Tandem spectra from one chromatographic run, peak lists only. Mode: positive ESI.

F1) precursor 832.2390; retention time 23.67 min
# Main peaks (> 20 %)
355.0703, 221.0845, 281.0513, 299.0619, 149.0450, 415.0370, 285.0097, 341.0179, 359.0287
# Other peaks (≤ 20 %)
225.0431, 239.0952, 184.0735, 400.9850, 344.9765, 266.9990, 429.0887, 167.0555, 147.0657, 326.9660, 418.9954, 207.0325, 489.0562, 460.9515, 295.1030

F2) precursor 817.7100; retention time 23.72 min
# Main peaks (> 20 %)
184.0514, 185.0518
# Other peaks (≤ 20 %)
817.7034, 799.7873, 186.1462, 798.7170, 757.6577

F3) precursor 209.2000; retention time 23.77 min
# Main peaks (> 20 %)
149.0124, 191.0481, 167.0277
# Other peaks (≤ 20 %)
139.1678

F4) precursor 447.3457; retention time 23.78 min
# Main peaks (> 20 %)
290.1319, 141.1027, 289.1302, 142.1453, 85.0945, 308.2179, 307.2178
# Other peaks (≤ 20 %)
431.2744, 430.3859, 149.0334, 429.4852, 100.1389, 413.2715, 318.2180, 150.0714, 169.1741, 385.0013, 123.1344, 167.1715, 371.2802, 388.2141, 115.0959, 381.3040, 101.0685, 359.4042, 370.1904, 432.1894, 387.1587

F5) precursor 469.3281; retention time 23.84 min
# Main peaks (> 20 %)
451.3912, 329.2201, 409.3598, 450.4074, 213.1846, 452.3595
# Other peaks (≤ 20 %)
411.2858, 339.1838, 381.3734, 427.3399, 408.4864, 423.3743, 170.9647, 337.2619, 433.3786, 157.1732, 281.3502, 293.0400, 227.1750, 295.2602, 311.2473, 225.1724, 267.1662, 283.1646, 323.2484, 309.1945, 185.1973, 351.7281

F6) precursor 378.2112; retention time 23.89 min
# Main peaks (> 20 %)
360.3212, 361.3259, 318.2490, 248.2745, 115.0604, 141.1444
# Other peaks (≤ 20 %)
343.2706, 157.1385, 113.1046, 111.0858, 261.2188, 322.2849, 342.3134, 139.1661, 315.1662, 290.3076, 183.1694, 121.1024, 327.3607, 320.3506, 155.1632, 220.1474, 137.1163, 234.1381, 336.3890, 302.1382, 203.2184, 341.2956

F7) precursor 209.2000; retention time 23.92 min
# Main peaks (> 20 %)
149.0285, 191.0067, 166.9734
# Other peaks (≤ 20 %)
151.0907

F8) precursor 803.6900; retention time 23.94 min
# Main peaks (> 20 %)
184.0148, 784.8365
# Other peaks (≤ 20 %)
185.0566, 785.9191, 186.1345

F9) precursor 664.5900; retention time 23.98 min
# Main peaks (> 20 %)
608.4701, 647.5988
# Other peaks (≤ 20 %)
629.6151, 552.3745, 607.5944, 341.3129, 646.6677, 363.3055, 551.3771, 289.2354, 609.1246

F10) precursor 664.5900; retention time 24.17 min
# Main peaks (> 20 %)
341.3592, 608.4976, 647.6771, 629.6446
# Other peaks (≤ 20 %)
552.4213, 289.2838, 607.5055, 363.3770, 646.8759, 271.2789, 551.4172

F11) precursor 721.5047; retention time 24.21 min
# Main peaks (> 20 %)
685.5684, 661.5153, 703.6103, 702.9265, 591.4791, 383.3252
# Other peaks (≤ 20 %)
704.5246, 663.5412, 574.5140, 675.6765, 623.6716, 463.3187, 575.5927, 465.3485, 633.3923, 345.3020, 451.5173, 409.2778, 283.2047, 405.3263, 479.2608, 464.3945, 660.5198, 659.4644, 573.6940, 645.5109, 551.1331, 677.5386

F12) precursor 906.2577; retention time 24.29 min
# Main peaks (> 20 %)
355.0703, 359.0286, 341.0178, 221.0845, 281.0512, 149.0449, 225.0431, 299.0619, 429.0887, 285.0098, 239.0951
# Other peaks (≤ 20 %)
415.0371, 400.9848, 266.9993, 207.0326, 147.0658, 344.9764, 167.0555, 418.9959, 475.0040, 295.1028, 326.9657, 324.9858, 489.0552, 209.0112

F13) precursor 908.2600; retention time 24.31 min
# Main peaks (> 20 %)
355.0704, 221.0846, 359.0284, 149.0449, 341.0171, 225.0428, 357.0679, 299.0617, 281.0513, 356.0698, 239.0951, 361.0262, 343.0163, 360.0289, 342.0182, 285.0101, 429.0890, 282.0510
# Other peaks (≤ 20 %)
222.0849, 283.0491, 400.9849, 431.0875, 184.0746, 300.0624, 415.0373, 227.0409, 223.0798, 286.0094

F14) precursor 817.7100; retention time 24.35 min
# Main peaks (> 20 %)
184.0520, 799.7604, 185.0118
# Other peaks (≤ 20 %)
798.7924, 186.0155, 757.7312, 739.7081, 533.4254

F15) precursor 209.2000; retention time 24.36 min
# Main peaks (> 20 %)
149.0453, 191.1234, 167.0955

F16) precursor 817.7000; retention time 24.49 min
# Main peaks (> 20 %)
184.0562, 799.7836, 185.0500
# Other peaks (≤ 20 %)
186.0547, 798.9474, 757.6508

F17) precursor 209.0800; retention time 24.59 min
# Main peaks (> 20 %)
149.0512, 191.0537, 167.0245
# Other peaks (≤ 20 %)
139.1783

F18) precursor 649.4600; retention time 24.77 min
# Main peaks (> 20 %)
649.4663, 442.2954
# Other peaks (≤ 20 %)
441.2925, 592.4001, 348.1808, 347.1776, 443.2989, 593.4035, 386.2328, 404.2438, 385.2295, 147.1171, 189.1641, 403.2402, 291.1148

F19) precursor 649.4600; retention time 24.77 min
# Main peaks (> 20 %)
442.4739, 441.6982, 592.5910
# Other peaks (≤ 20 %)
443.3188, 591.7808, 348.7164, 593.5248, 347.6894, 536.5007, 480.4099

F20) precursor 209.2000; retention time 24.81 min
# Main peaks (> 20 %)
149.0398, 191.0764, 167.0501
# Other peaks (≤ 20 %)
139.1165, 163.1225

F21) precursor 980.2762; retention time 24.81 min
# Main peaks (> 20 %)
341.0176, 221.0844, 281.0512, 355.0700, 299.0618, 359.0285, 149.0448, 225.0430, 415.0368, 285.0100, 239.0953, 429.0885, 344.9768
# Other peaks (≤ 20 %)
400.9835, 147.0659, 167.0549, 266.9994, 207.0323, 326.9678, 209.0112, 475.0016, 324.9872, 418.9951, 295.1039, 538.4524, 844.5372, 522.9150, 717.3037

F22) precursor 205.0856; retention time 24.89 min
# Main peaks (> 20 %)
149.0977
# Other peaks (≤ 20 %)
187.2348, 163.0754, 145.1106, 163.9259, 140.1568, 146.9257, 143.0861, 159.1177

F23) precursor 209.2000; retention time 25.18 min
# Main peaks (> 20 %)
149.0264, 191.0439, 167.0596
# Other peaks (≤ 20 %)
139.1763

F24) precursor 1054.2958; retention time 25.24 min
# Main peaks (> 20 %)
355.0700, 221.0845, 149.0450, 299.0617, 281.0515, 225.0430, 285.0100, 341.0175, 359.0285, 356.0704, 282.0517, 415.0373, 239.0941, 300.0628, 344.9765, 342.0193, 360.0287, 416.0371
# Other peaks (≤ 20 %)
147.0654, 207.0337, 222.0858, 286.0095, 226.0453, 167.0552, 400.9834, 266.9978, 429.0883, 401.9860

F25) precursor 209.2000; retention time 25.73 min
# Main peaks (> 20 %)
149.0129, 191.0800, 167.0088
# Other peaks (≤ 20 %)
182.1690, 190.1286

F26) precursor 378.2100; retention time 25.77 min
# Main peaks (> 20 %)
360.2953, 361.2717, 113.1421, 247.9862, 99.1041, 343.2401, 97.1345, 319.2932, 342.1077, 317.6833, 157.0786, 141.0887
# Other peaks (≤ 20 %)
318.3534, 231.1715, 115.1399, 101.0908, 350.3674, 137.1625, 322.2658, 109.0412, 124.1309, 334.3389, 321.1931, 195.2446, 261.1542, 262.2451, 129.0837, 327.3073

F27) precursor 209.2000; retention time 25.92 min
# Main peaks (> 20 %)
149.0033, 190.9982, 166.9921
# Other peaks (≤ 20 %)
182.2013, 139.0963

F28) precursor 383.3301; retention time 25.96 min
# Main peaks (> 20 %)
365.3595, 327.1535
# Other peaks (≤ 20 %)
253.2247, 157.1854, 323.2155, 163.2081, 295.2259, 337.3930, 309.2850, 123.1594, 325.2537, 243.2883, 171.1884, 81.0504, 137.1301, 213.2550, 211.1762, 183.1897, 341.3696, 215.1714, 149.1164, 364.3935, 347.4102, 145.0829, 175.1699, 237.1225, 227.2703, 285.3285

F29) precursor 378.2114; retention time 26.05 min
# Main peaks (> 20 %)
360.3424, 361.2106, 318.2675, 359.4017, 319.2811, 97.0587, 123.1344
# Other peaks (≤ 20 %)
115.1196, 336.2745, 248.2125, 343.2623, 111.1146, 304.1483, 342.3470, 290.0410, 101.1197, 141.1007, 320.2897, 85.0687, 321.9230, 262.1777, 125.1075, 301.9130, 155.0114, 295.2543, 314.3574, 333.2989, 196.1453

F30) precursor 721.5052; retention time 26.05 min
# Main peaks (> 20 %)
595.3376, 469.1970, 343.0551
# Other peaks (≤ 20 %)
123.0412, 95.0857, 169.0451, 308.2919, 283.2644, 465.2509, 575.4153, 181.0849, 552.5180, 464.3059, 251.1291, 235.0968, 184.0739, 309.1673, 291.6974, 195.0989, 331.8684, 347.1173, 661.3959, 90.0497, 137.1313, 233.1135, 253.1402, 179.0435, 127.1580

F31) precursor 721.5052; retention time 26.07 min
# Main peaks (> 20 %)
595.3505, 702.6767, 703.6667
# Other peaks (≤ 20 %)
469.1879, 661.4321, 663.4193, 591.4348, 575.5047, 574.6251, 465.4225, 493.4674, 704.4361, 685.6404, 633.4167, 491.2452, 533.2731, 521.5063, 596.1517, 662.5046, 660.4183, 551.4537, 477.4814, 451.3783, 391.2391, 461.2972, 479.2754, 547.4111, 686.5234

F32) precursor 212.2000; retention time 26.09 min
# Main peaks (> 20 %)
194.2083, 141.1689, 58.0771, 195.0995, 170.1637, 114.1554
# Other peaks (≤ 20 %)
138.1816, 171.0898, 176.1748, 111.1394, 179.1661, 125.1671, 154.1223, 81.0946, 166.0882, 177.1534, 137.1582, 150.1375, 139.0361, 196.8599, 98.1122, 116.0827, 97.0920, 127.1683

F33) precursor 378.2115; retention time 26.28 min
# Main peaks (> 20 %)
360.2463, 361.2309, 318.2591, 359.2517
# Other peaks (≤ 20 %)
113.1300, 343.2881, 157.1222, 99.0815, 111.0929, 248.1928, 342.2971, 123.0560, 290.2173, 262.1340, 322.1957, 101.1058, 319.2480, 335.2544, 334.2979, 261.1640, 316.3307, 332.2460, 279.0515, 320.2849, 280.1633, 105.0681, 85.0676, 195.2493

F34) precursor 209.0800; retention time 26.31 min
# Main peaks (> 20 %)
149.0284, 191.0796, 167.0627
# Other peaks (≤ 20 %)
189.9038, 139.1747

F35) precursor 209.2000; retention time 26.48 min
# Main peaks (> 20 %)
149.0024, 191.0316, 167.1397

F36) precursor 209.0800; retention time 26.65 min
# Main peaks (> 20 %)
149.1142, 191.0879, 167.0635

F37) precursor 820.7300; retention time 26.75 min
# Main peaks (> 20 %)
549.4793, 548.4754, 547.4723
# Other peaks (≤ 20 %)
521.4473, 520.4450, 577.5115, 576.5062, 575.4963, 523.4614, 237.2213, 574.4891, 522.4606, 121.1009, 238.2243, 219.2094, 519.4397, 312.2594, 135.1169, 216.9634, 311.2580, 674.0078, 143.9016, 573.2513, 525.5514, 438.9076, 97.1021, 200.0362, 198.2386

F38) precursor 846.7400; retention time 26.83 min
# Main peaks (> 20 %)
829.8307, 575.5477, 574.5793, 548.5468, 549.5481, 547.5612, 573.5451
# Other peaks (≤ 20 %)
546.5278, 811.7996, 577.5364, 576.5660, 602.6523, 603.6771, 828.9174, 545.7441, 601.6555, 312.3391, 520.5850, 311.3218

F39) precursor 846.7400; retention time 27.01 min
# Main peaks (> 20 %)
829.8947, 575.6398, 574.6027, 549.6049, 548.5889, 577.5936, 576.6299, 547.5908, 573.6075, 551.5951, 811.8942, 522.5865
# Other peaks (≤ 20 %)
550.6133, 523.5748, 603.7394, 601.7100, 828.9529, 521.5737, 546.6013, 600.6987, 602.6553, 572.6500, 311.3735, 312.3826, 545.5805, 599.6933, 339.4138, 810.8903

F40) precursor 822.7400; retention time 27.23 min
# Main peaks (> 20 %)
551.5333, 550.5502, 549.5475, 522.5190, 523.5204, 548.5163, 805.8235, 577.5601, 576.5619
# Other peaks (≤ 20 %)
521.5355, 547.5610, 579.5726, 578.5584, 575.5175, 804.9948, 605.5768

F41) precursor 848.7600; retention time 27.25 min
# Main peaks (> 20 %)
577.6302, 576.6259, 549.6082, 548.6086, 831.9113, 575.6601, 547.6146
# Other peaks (≤ 20 %)
605.6853, 604.7036, 550.5926, 603.7812, 551.6472, 830.9927, 814.0126, 574.7301

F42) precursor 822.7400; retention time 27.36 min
# Main peaks (> 20 %)
551.5903, 550.6060, 549.6154, 548.5850
# Other peaks (≤ 20 %)
523.5748, 577.6175, 522.5633, 805.9135, 524.6042, 576.6377, 525.5552, 547.5679, 579.6354, 578.6373, 521.5577, 575.6141, 553.6005

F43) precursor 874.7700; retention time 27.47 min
# Main peaks (> 20 %)
857.8859, 576.6013, 602.6165, 603.6394, 577.5877, 575.6037, 856.8899, 574.6414, 601.6165, 550.5835
# Other peaks (≤ 20 %)
839.8997, 600.5958, 551.5590, 549.5579, 573.6391, 578.6235, 604.7017, 838.8905, 548.5446, 628.6893, 605.7007, 599.5590, 629.6882, 579.6595, 522.5449, 547.4799, 311.3338

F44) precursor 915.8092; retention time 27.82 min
# Main peaks (> 20 %)
897.9904, 899.0391, 591.6469, 605.6336, 590.6282, 615.6197, 604.6407
# Other peaks (≤ 20 %)
643.7017, 592.6457, 614.5944, 880.0017, 616.6409, 606.6844, 576.7108, 589.6570, 577.7092, 642.6969, 603.7693, 881.0033, 644.8134, 564.5888, 897.3325, 617.6633, 593.7541, 551.6641, 578.6965, 630.8224, 613.5963

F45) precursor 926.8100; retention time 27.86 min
# Main peaks (> 20 %)
909.9719, 627.6957, 603.6487, 629.6644, 601.6569
# Other peaks (≤ 20 %)
575.6313, 578.6522, 655.7112, 891.9597, 909.2102, 577.6454, 579.6083, 602.6461, 627.0071, 576.6438, 339.3808, 604.6376, 599.6266, 628.7870, 653.6889, 652.6517

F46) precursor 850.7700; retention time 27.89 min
# Main peaks (> 20 %)
578.6241, 579.6079, 577.5983, 551.5643, 576.6246, 550.5893, 552.5662, 553.5961, 549.5958, 833.8902
# Other peaks (≤ 20 %)
575.5739, 605.7306, 548.6754, 313.3596, 604.6489, 832.9333, 580.5026, 815.9633

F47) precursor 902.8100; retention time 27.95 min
# Main peaks (> 20 %)
885.8740, 884.8711, 602.6003, 603.5901, 604.5939, 578.5720, 628.5988, 601.5967, 605.6127, 629.6399, 630.6307, 577.5959
# Other peaks (≤ 20 %)
867.8810, 550.5530, 579.5817, 866.8784, 631.6187, 576.5950, 549.5709, 627.6444, 575.5521, 551.5381, 656.7409, 600.6320, 339.3621, 289.2736, 657.7596, 340.4165

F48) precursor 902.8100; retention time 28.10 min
# Main peaks (> 20 %)
578.6462, 603.6339, 577.6348, 579.5936, 885.9450, 884.9126
# Other peaks (≤ 20 %)
628.6445, 602.6118, 629.6352, 601.6394, 631.6691, 627.6301, 867.9030, 605.6344, 866.9430, 604.6253, 575.6241, 289.2821, 630.6783, 552.6149, 551.6310, 606.6406, 313.3199, 290.3484, 600.6526, 314.3263

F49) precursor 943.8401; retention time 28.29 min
# Main peaks (> 20 %)
925.9167, 927.0117, 643.6392
# Other peaks (≤ 20 %)
642.6292, 619.7245, 618.6372, 578.6061, 579.6232, 644.6945, 604.6986, 908.0494, 669.6638, 593.6343, 605.5916, 884.0912, 580.6911, 591.7023, 668.7813, 908.9940, 657.7693, 577.6837, 883.1545, 592.7048, 617.7167, 656.6446, 628.7046, 620.7029, 655.8515

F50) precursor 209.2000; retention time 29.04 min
# Main peaks (> 20 %)
149.0587, 191.0727, 167.0228
# Other peaks (≤ 20 %)
182.1821, 189.9344

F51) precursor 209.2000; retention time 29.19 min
# Main peaks (> 20 %)
149.0561, 191.0255, 167.0221
# Other peaks (≤ 20 %)
139.0704

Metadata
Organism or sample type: Homo sapiens
Instrument: LTQ Orbitrap Velos
Preparation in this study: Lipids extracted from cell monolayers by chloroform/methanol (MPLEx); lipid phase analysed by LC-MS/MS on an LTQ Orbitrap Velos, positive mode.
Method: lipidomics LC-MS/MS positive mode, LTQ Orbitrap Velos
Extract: chloroform/methanol lipid phase (MPLEx)
Treatment: Ebola virus infection
Time: 0 h
Material: hepatocarcinoma cell line cells
Project: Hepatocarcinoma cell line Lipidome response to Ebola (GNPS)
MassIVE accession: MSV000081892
